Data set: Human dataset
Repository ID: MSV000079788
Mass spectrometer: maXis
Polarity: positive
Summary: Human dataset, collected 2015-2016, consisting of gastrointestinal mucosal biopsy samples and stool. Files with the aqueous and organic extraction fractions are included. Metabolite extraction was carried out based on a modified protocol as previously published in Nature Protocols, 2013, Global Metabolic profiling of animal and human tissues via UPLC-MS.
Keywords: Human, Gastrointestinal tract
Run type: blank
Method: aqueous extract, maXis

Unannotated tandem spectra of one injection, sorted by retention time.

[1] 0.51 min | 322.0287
Peak m/z	Relative intensity
182.0428	22.4
188.9035	30.2
192.8779	39.6
194.8806	27.1
197.9587	25.4
224.9319	30.0
227.9769	51.6
229.9843	24.3
245.9829	46.3
259.9929	100.0
278.0049	37.9
290.0028	28.7
308.0142	59.5
322.0278	39.0

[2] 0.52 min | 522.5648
Peak m/z	Relative intensity
105.0294	4.0
133.0778	6.0
136.9229	4.4
177.1000	4.3
268.2570	4.1
270.3011	7.6
296.1739	4.3
298.3288	6.8
313.1825	5.1
325.8491	4.0
331.1882	4.9
444.2987	4.0
485.1827	3.9
522.5634	100.0

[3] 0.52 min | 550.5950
Peak m/z	Relative intensity
97.0939	5.5
112.0739	4.5
137.1232	4.3
157.0103	4.3
159.0894	4.4
163.0644	4.4
221.2143	6.2
229.0939	4.3
298.3288	8.8
299.9753	4.4
309.1197	5.1
354.3768	4.6
444.3131	4.6
550.5916	100.0

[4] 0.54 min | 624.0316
Peak m/z	Relative intensity
393.9708	3.4
413.9764	3.8
455.9873	3.1
475.9926	4.5
477.9904	7.9
540.0053	15.6
541.0084	3.1
558.0156	6.2
622.0286	100.0
624.0330	3.2

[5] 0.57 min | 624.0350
Peak m/z	Relative intensity
393.9695	3.4
455.9859	4.6
475.9911	3.5
477.9892	5.8
540.0035	14.7
558.0174	6.6
622.0287	100.0

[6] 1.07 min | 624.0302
Peak m/z	Relative intensity
393.9702	4.6
475.9927	3.8
477.9886	7.5
540.0052	13.7
558.0142	5.5
622.0285	100.0

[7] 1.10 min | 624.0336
Peak m/z	Relative intensity
393.9701	3.9
455.9874	3.3
475.9929	3.7
477.9887	5.9
540.0051	12.9
558.0144	4.9
622.0287	100.0

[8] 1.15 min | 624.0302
Peak m/z	Relative intensity
393.9694	4.0
455.9844	4.1
475.9946	3.9
477.9909	6.7
540.0052	13.7
558.0161	4.9
622.0286	100.0
624.0339	3.0

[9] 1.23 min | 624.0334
Peak m/z	Relative intensity
393.9697	3.7
413.9768	3.1
455.9835	4.1
475.9921	4.2
477.9870	6.3
540.0051	15.1
558.0145	4.9
622.0275	100.0

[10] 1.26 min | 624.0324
Peak m/z	Relative intensity
393.9688	4.3
455.9860	3.6
475.9922	3.3
477.9894	6.7
540.0063	16.1
558.0162	5.1
622.0280	100.0

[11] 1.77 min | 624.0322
Peak m/z	Relative intensity
331.9534	3.1
393.9686	3.6
413.9771	3.4
455.9877	3.5
475.9927	4.4
477.9905	6.0
540.0054	14.3
558.0176	6.0
622.0283	100.0
624.0313	3.0

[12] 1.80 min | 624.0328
Peak m/z	Relative intensity
393.9709	3.9
455.9854	3.7
475.9933	4.2
477.9904	6.2
540.0056	13.4
558.0168	5.0
622.0289	100.0
